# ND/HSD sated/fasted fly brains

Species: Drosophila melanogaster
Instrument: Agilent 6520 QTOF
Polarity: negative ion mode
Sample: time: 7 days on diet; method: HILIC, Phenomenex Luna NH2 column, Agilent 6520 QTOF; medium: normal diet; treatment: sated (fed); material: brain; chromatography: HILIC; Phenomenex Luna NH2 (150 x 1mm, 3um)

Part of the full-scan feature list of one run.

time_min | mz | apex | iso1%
4.11 | 631.372 | 8.0e2 | -
4.12 | 324.193 | 1.9e3 | -
4.12 | 456.271 | 1.2e3 | -
4.12 | 617.351 | 8.9e2 | -
4.12 | 349.205 | 8.2e2 | -
4.14 | 412.243 | 1.5e3 | -
4.14 | 341.198 | 1.5e3 | -
4.14 | 397.376 | 1.2e3 | 27
4.14 | 587.348 | 1.2e3 | -
4.16 | 319.009 | 7.5e2 | -
4.16 | 530.311 | 7.4e2 | -
4.17 | 631.378 | 7.2e2 | -
4.19 | 242.076 | 7.3e2 | -
4.21 | 437.403 | 1.5e3 | -
4.22 | 360.004 | 9.6e2 | -
4.22 | 573.434 | 7.6e2 | -
4.24 | 744.548 | 2.0e3 | -
4.24 | 383.354 | 1.7e3 | 38
4.27 | 997.015 | 1.3e3 | -
4.27 | 476.275 | 1.1e3 | -
4.27 | 281.161 | 8.9e2 | -
4.27 | 409.220 | 7.2e2 | -
4.27 | 633.259 | 7.1e2 | -
4.29 | 463.344 | 9.4e2 | -
4.29 | 425.362 | 7.0e2 | -
4.29 | 155.947 | 6.7e2 | -
4.31 | 85.030 | 2.3e3 | -
4.31 | 121.030 | 1.1e3 | -
4.34 | 199.170 | 8.0e2 | -
4.34 | 184.016 | 7.7e2 | -
4.34 | 341.199 | 6.7e2 | -
4.36 | 112.985 | 7.9e2 | -
4.36 | 713.503 | 7.4e2 | -
4.36 | 158.126 | 6.9e2 | -
4.39 | 365.343 | 2.1e3 | 33
4.39 | 148.991 | 1.0e3 | -
4.39 | 435.315 | 9.6e2 | -
4.39 | 360.012 | 7.2e2 | -
4.41 | 250.146 | 8.9e2 | -
4.41 | 280.982 | 7.7e2 | -
4.41 | 227.202 | 7.6e2 | -
4.41 | 149.043 | 7.6e2 | -
4.42 | 321.204 | 1.4e3 | -
4.42 | 337.198 | 1.4e3 | -
4.42 | 150.934 | 9.5e2 | -
4.44 | 101.025 | 1.9e3 | -
4.44 | 409.376 | 1.2e3 | -
4.44 | 235.179 | 8.6e2 | -
4.44 | 247.047 | 7.2e2 | -
4.46 | 381.362 | 1.2e3 | -
4.46 | 241.071 | 1.1e3 | -
4.46 | 369.357 | 7.7e2 | -
4.46 | 485.135 | 6.6e2 | -
4.47 | 120.039 | 1.0e3 | -
4.47 | 251.132 | 7.3e2 | -
4.47 | 125.023 | 7.0e2 | -
4.49 | 215.164 | 8.8e2 | -
4.49 | 188.045 | 8.2e2 | -
4.49 | 237.117 | 7.0e2 | -
4.51 | 71.014 | 2.1e3 | -
4.51 | 314.169 | 1.2e3 | -
4.52 | 399.113 | 1.2e3 | -
4.54 | 285.099 | 1.4e3 | -
4.54 | 298.987 | 7.1e2 | -
4.56 | 547.168 | 2.0e3 | -
4.57 | 282.033 | 8.7e2 | -
4.57 | 397.338 | 7.4e2 | -
4.57 | 363.267 | 7.3e2 | -
4.59 | 337.311 | 1.4e3 | -
4.59 | 131.034 | 1.1e3 | -
4.59 | 378.092 | 8.0e2 | -
4.59 | 280.980 | 7.1e2 | -
4.61 | 361.006 | 2.1e3 | -
4.61 | 198.074 | 1.5e3 | -
4.61 | 546.171 | 7.7e2 | -
4.62 | 143.035 | 2.0e3 | -
4.62 | 323.173 | 1.4e3 | 26
4.62 | 319.004 | 9.2e2 | -
4.64 | 161.044 | 2.3e3 | -
4.64 | 95.014 | 1.0e3 | -
4.66 | 215.164 | 9.0e2 | -
4.66 | 205.159 | 6.7e2 | -
4.67 | 309.169 | 2.1e3 | -
4.67 | 228.064 | 1.1e3 | -
4.67 | 218.035 | 9.4e2 | -
4.67 | 177.039 | 8.0e2 | -
4.69 | 218.032 | 1.2e3 | -
4.69 | 356.172 | 8.2e2 | -
4.71 | 224.091 | 1.8e3 | -
4.71 | 180.060 | 1.2e3 | -
4.71 | 319.009 | 7.2e2 | -
4.72 | 277.173 | 1.6e3 | -
4.72 | 223.098 | 7.1e2 | -
4.74 | 176.043 | 1.5e3 | -
4.74 | 310.281 | 1.4e3 | -
4.74 | 208.070 | 1.3e3 | -
4.74 | 688.536 | 9.4e2 | -
4.74 | 118.981 | 7.7e2 | -
4.77 | 339.198 | 8.7e2 | -
4.79 | 283.162 | 2.3e3 | -
4.79 | 958.977 | 8.5e2 | -
4.79 | 264.029 | 6.7e2 | -
4.81 | 132.092 | 1.6e3 | -
4.81 | 727.545 | 1.5e3 | -
4.81 | 280.981 | 8.8e2 | -
4.82 | 176.045 | 1.7e3 | -
4.82 | 192.901 | 7.0e2 | -
4.84 | 342.154 | 1.4e3 | -
4.86 | 307.264 | 1.1e3 | -
4.86 | 464.329 | 8.7e2 | -
4.86 | 295.266 | 8.5e2 | -
4.86 | 381.339 | 8.2e2 | -
4.89 | 715.507 | 9.2e2 | -
4.89 | 336.895 | 7.5e2 | -
4.89 | 280.985 | 7.0e2 | -
4.92 | 295.262 | 1.5e3 | -
4.92 | 883.523 | 6.6e2 | -
4.94 | 224.089 | 8.4e2 | -
4.96 | 299.261 | 8.5e2 | -
4.97 | 188.046 | 6.6e2 | -
5.01 | 156.946 | 8.3e2 | -
5.01 | 639.272 | 8.0e2 | -
5.02 | 365.264 | 1.9e3 | -
5.02 | 176.985 | 8.7e2 | -
5.02 | 353.204 | 7.8e2 | -
5.04 | 494.184 | 1.1e3 | -
5.04 | 461.311 | 1.1e3 | 45
5.04 | 653.284 | 9.7e2 | -
5.04 | 376.217 | 9.1e2 | -
5.04 | 380.079 | 8.7e2 | -
5.04 | 152.033 | 7.2e2 | -
5.06 | 278.223 | 1.1e3 | -
5.06 | 486.285 | 6.9e2 | -
5.07 | 258.920 | 1.0e3 | -
5.07 | 336.896 | 9.9e2 | -
5.07 | 208.934 | 8.3e2 | -
5.07 | 326.033 | 7.2e2 | -
5.09 | 248.056 | 1.3e3 | -
5.09 | 617.285 | 1.0e3 | -
5.11 | 235.182 | 1.0e3 | -
5.11 | 653.290 | 7.8e2 | 52
5.12 | 639.265 | 9.7e2 | 50
5.12 | 282.403 | 8.8e2 | -
5.12 | 199.167 | 7.1e2 | -
5.14 | 865.573 | 8.1e2 | 40
5.14 | 363.249 | 7.4e2 | -
5.16 | 399.072 | 8.4e2 | -
5.16 | 135.970 | 7.2e2 | -
5.17 | 847.552 | 1.2e3 | -
5.17 | 865.564 | 9.0e2 | -
5.19 | 203.103 | 9.7e2 | -
5.19 | 297.269 | 9.0e2 | -
5.19 | 195.067 | 7.5e2 | -
5.19 | 98.953 | 7.0e2 | -
5.21 | 268.236 | 1.0e3 | -
5.21 | 253.360 | 8.3e2 | -
5.21 | 459.296 | 7.2e2 | -
5.22 | 177.041 | 1.3e3 | -
5.22 | 378.237 | 1.1e3 | -
5.22 | 365.242 | 1.0e3 | -
5.24 | 373.202 | 7.9e2 | -
5.26 | 375.220 | 1.7e3 | -
5.26 | 353.214 | 1.2e3 | -
5.27 | 352.223 | 1.9e3 | -
5.27 | 847.545 | 1.3e3 | 50
5.27 | 883.529 | 1.3e3 | 48
5.27 | 897.489 | 1.0e3 | 56
5.29 | 881.515 | 2.3e3 | -
5.29 | 435.296 | 7.1e2 | -
5.31 | 261.060 | 7.1e2 | -
5.32 | 235.180 | 1.1e3 | -
5.32 | 848.541 | 7.1e2 | -
5.32 | 216.037 | 6.9e2 | -
5.34 | 337.231 | 1.5e3 | -
5.36 | 879.500 | 1.8e3 | -
5.36 | 895.477 | 8.1e2 | -
5.37 | 271.230 | 1.3e3 | -
5.37 | 275.171 | 1.0e3 | -
5.37 | 194.940 | 8.6e2 | -
5.39 | 597.348 | 1.7e3 | 36
5.39 | 882.519 | 1.3e3 | -
5.39 | 846.543 | 7.1e2 | -
5.41 | 847.536 | 1.3e3 | -
5.41 | 880.502 | 1.0e3 | -
5.41 | 115.078 | 7.0e2 | -
5.42 | 373.207 | 8.2e2 | -
5.44 | 249.029 | 1.1e3 | -
5.44 | 277.367 | 7.2e2 | -
5.46 | 176.982 | 8.7e2 | -
5.47 | 845.522 | 1.4e3 | -
5.47 | 208.072 | 1.2e3 | -
5.47 | 129.092 | 9.1e2 | -
5.47 | 461.046 | 7.9e2 | -
5.47 | 807.987 | 7.3e2 | -
5.49 | 423.106 | 1.6e3 | -
5.49 | 337.225 | 1.1e3 | -
5.49 | 415.042 | 9.5e2 | -
5.49 | 239.199 | 9.1e2 | -
5.49 | 843.504 | 6.7e2 | -
5.51 | 483.132 | 9.4e2 | -
5.51 | 743.534 | 7.1e2 | -
5.52 | 854.490 | 2.3e3 | -
5.52 | 210.919 | 9.8e2 | -
5.52 | 350.208 | 7.4e2 | -
5.56 | 235.180 | 1.1e3 | -
5.56 | 821.522 | 1.0e3 | 40
5.56 | 256.381 | 7.4e2 | -
5.57 | 877.481 | 6.8e2 | -
5.59 | 297.244 | 1.4e3 | -
5.59 | 846.531 | 6.9e2 | -
5.59 | 838.539 | 6.9e2 | -
5.61 | 810.518 | 9.5e2 | -
5.61 | 355.321 | 7.5e2 | -
5.62 | 423.105 | 1.9e3 | -
5.62 | 595.333 | 9.0e2 | -
5.62 | 365.093 | 7.3e2 | -
5.66 | 337.209 | 8.6e2 | -
5.66 | 270.880 | 7.7e2 | -
5.66 | 328.142 | 6.8e2 | -
5.67 | 667.301 | 7.4e2 | -
5.69 | 685.232 | 1.3e3 | 24
5.69 | 423.042 | 1.1e3 | -
5.71 | 205.159 | 8.1e2 | -
5.74 | 239.200 | 1.6e3 | -
5.74 | 174.956 | 1.4e3 | -
5.74 | 212.079 | 1.1e3 | -
5.74 | 607.265 | 8.0e2 | -
5.74 | 781.485 | 7.9e2 | 46
5.76 | 387.114 | 1.1e3 | -
5.76 | 239.125 | 8.0e2 | -
5.77 | 194.939 | 1.4e3 | -
5.77 | 483.135 | 1.2e3 | -
5.77 | 691.974 | 1.1e3 | -
5.77 | 230.208 | 1.0e3 | -
5.77 | 439.028 | 9.6e2 | -
5.77 | 345.168 | 8.6e2 | -
5.79 | 251.202 | 9.6e2 | -
5.79 | 983.988 | 8.7e2 | -
5.79 | 727.191 | 8.5e2 | -
5.79 | 505.051 | 8.2e2 | -
5.81 | 423.109 | 2.0e3 | -
5.81 | 232.924 | 1.6e3 | -
5.81 | 258.922 | 1.2e3 | -
5.81 | 208.933 | 1.1e3 | -
5.81 | 502.153 | 6.6e2 | -
5.82 | 460.192 | 9.8e2 | -
5.82 | 780.477 | 8.8e2 | -
5.82 | 132.936 | 8.2e2 | -
5.82 | 328.148 | 7.7e2 | -
5.82 | 192.903 | 7.6e2 | -
5.82 | 325.021 | 7.3e2 | -
5.84 | 156.064 | 1.3e3 | -
5.84 | 499.108 | 8.3e2 | -
5.84 | 285.046 | 8.3e2 | -
5.84 | 360.268 | 7.5e2 | -
5.84 | 455.066 | 7.0e2 | -
5.86 | 423.042 | 1.5e3 | -
5.86 | 461.041 | 1.4e3 | -
5.86 | 120.039 | 1.1e3 | -
5.87 | 141.017 | 1.8e3 | -
5.87 | 116.963 | 1.7e3 | -
5.87 | 234.041 | 1.4e3 | -
5.87 | 176.984 | 8.2e2 | -
5.87 | 344.115 | 7.7e2 | -
5.87 | 270.878 | 7.3e2 | -
5.87 | 138.940 | 7.2e2 | -
5.89 | 385.072 | 1.5e3 | -
5.89 | 779.472 | 1.4e3 | -
5.91 | 570.320 | 1.9e3 | -
5.91 | 198.075 | 1.4e3 | -
5.91 | 417.047 | 8.3e2 | -
5.94 | 743.169 | 9.3e2 | -
5.94 | 239.075 | 9.0e2 | -
5.96 | 156.947 | 1.2e3 | -
5.96 | 483.129 | 1.2e3 | -
5.96 | 481.058 | 8.7e2 | -
5.96 | 177.040 | 8.1e2 | -
5.96 | 233.044 | 6.7e2 | -
5.97 | 226.189 | 1.6e3 | -
5.97 | 387.116 | 9.6e2 | -
5.97 | 296.133 | 7.9e2 | -
5.97 | 485.028 | 6.6e2 | -
5.99 | 729.561 | 1.2e3 | -
5.99 | 176.980 | 7.9e2 | -
6.01 | 173.958 | 1.5e3 | -
6.01 | 208.069 | 1.4e3 | -
6.01 | 453.091 | 1.2e3 | -
6.02 | 344.120 | 9.6e2 | -
6.04 | 789.248 | 1.9e3 | 36
6.04 | 121.030 | 1.3e3 | -
6.04 | 715.507 | 7.1e2 | -
6.04 | 400.069 | 7.0e2 | -
6.04 | 112.985 | 6.8e2 | -
6.06 | 282.082 | 1.6e3 | -
6.06 | 738.506 | 8.4e2 | 55
6.06 | 386.814 | 6.8e2 | -
6.07 | 212.070 | 8.2e2 | -
6.07 | 687.538 | 6.9e2 | -
6.07 | 296.137 | 6.8e2 | -
6.09 | 415.041 | 1.4e3 | -
6.09 | 500.134 | 1.2e3 | 34
6.09 | 138.019 | 7.5e2 | -
6.11 | 495.134 | 7.7e2 | -
6.11 | 437.027 | 7.1e2 | -
6.12 | 727.187 | 1.2e3 | 43
6.14 | 154.048 | 2.3e3 | -
6.14 | 120.038 | 1.2e3 | -
6.14 | 365.097 | 8.4e2 | -
6.14 | 836.242 | 7.7e2 | -
6.16 | 461.041 | 1.3e3 | -
6.16 | 505.049 | 7.1e2 | -
6.17 | 479.157 | 1.5e3 | -
6.17 | 261.054 | 9.8e2 | -
6.17 | 727.548 | 8.4e2 | -
6.17 | 177.042 | 7.8e2 | -
6.21 | 820.269 | 1.4e3 | 32
6.22 | 514.130 | 1.1e3 | -
6.22 | 280.261 | 1.1e3 | -
6.22 | 172.015 | 9.8e2 | -
6.22 | 593.217 | 8.6e2 | -
6.22 | 310.000 | 7.7e2 | -
6.24 | 261.050 | 1.3e3 | -
6.24 | 325.978 | 7.0e2 | -
6.26 | 691.975 | 1.1e3 | -
6.26 | 246.075 | 7.1e2 | -
6.27 | 294.119 | 1.3e3 | -
6.27 | 584.155 | 7.9e2 | -
6.27 | 205.159 | 7.7e2 | -
6.29 | 249.031 | 1.5e3 | -
6.29 | 226.187 | 1.3e3 | -
6.29 | 135.971 | 8.5e2 | -
6.31 | 142.066 | 1.7e3 | -
6.31 | 155.946 | 1.0e3 | -
6.34 | 383.145 | 1.1e3 | -
6.34 | 516.116 | 1.1e3 | -
6.34 | 1015.983 | 1.1e3 | -
6.36 | 326.127 | 1.8e3 | -
6.36 | 619.128 | 8.7e2 | -
6.37 | 232.026 | 2.2e3 | -
6.37 | 909.293 | 6.8e2 | -
6.39 | 196.058 | 2.0e3 | -
6.39 | 267.075 | 1.4e3 | -
6.39 | 983.996 | 1.4e3 | -
6.39 | 743.540 | 1.1e3 | -
6.39 | 376.145 | 1.0e3 | -
6.39 | 262.050 | 6.7e2 | -
6.41 | 301.115 | 2.0e3 | -
6.41 | 429.158 | 1.6e3 | -
6.41 | 261.049 | 1.6e3 | -
6.41 | 299.072 | 1.2e3 | 25
6.41 | 589.161 | 8.8e2 | -
6.41 | 624.197 | 7.1e2 | -
6.42 | 494.131 | 2.2e3 | -
6.42 | 208.071 | 1.1e3 | -
6.42 | 317.091 | 1.0e3 | -
6.42 | 246.075 | 7.7e2 | -
6.42 | 159.093 | 7.2e2 | -
6.44 | 205.086 | 1.8e3 | -
6.44 | 376.139 | 1.4e3 | -
6.44 | 407.170 | 1.2e3 | -
6.44 | 538.169 | 7.8e2 | -
6.44 | 445.125 | 7.0e2 | -
6.46 | 406.113 | 1.3e3 | -
6.46 | 415.147 | 9.8e2 | -
6.46 | 294.122 | 9.6e2 | -
6.46 | 744.549 | 8.2e2 | -
6.46 | 299.258 | 7.7e2 | -
6.47 | 299.068 | 1.1e3 | -
6.47 | 603.155 | 1.1e3 | -
6.47 | 247.998 | 1.1e3 | -
6.49 | 344.126 | 1.5e3 | -
6.49 | 356.104 | 7.2e2 | -
6.49 | 159.092 | 6.7e2 | -
6.51 | 390.147 | 2.0e3 | -
6.51 | 479.153 | 1.1e3 | -
6.51 | 686.374 | 1.1e3 | 40
6.51 | 529.165 | 1.0e3 | -
6.51 | 605.146 | 9.2e2 | -
6.51 | 177.037 | 8.5e2 | -
6.51 | 530.113 | 7.5e2 | -
6.51 | 545.405 | 7.2e2 | -
6.52 | 286.095 | 7.4e2 | -
6.54 | 686.379 | 1.2e3 | -
6.54 | 716.522 | 1.1e3 | -
6.56 | 544.143 | 1.0e3 | -
6.56 | 138.018 | 9.1e2 | -
6.56 | 103.055 | 7.9e2 | -
6.57 | 246.072 | 9.8e2 | -
6.57 | 481.255 | 8.8e2 | -
6.57 | 212.067 | 8.0e2 | -
6.57 | 716.229 | 6.7e2 | -
6.59 | 121.029 | 1.0e3 | -
6.59 | 129.091 | 9.9e2 | -
6.59 | 1030.012 | 9.0e2 | -
6.59 | 415.153 | 8.5e2 | -
6.59 | 299.259 | 7.8e2 | -
6.59 | 265.149 | 6.6e2 | -
6.61 | 166.075 | 1.6e3 | -
6.61 | 687.542 | 7.6e2 | -
6.62 | 301.062 | 1.9e3 | -
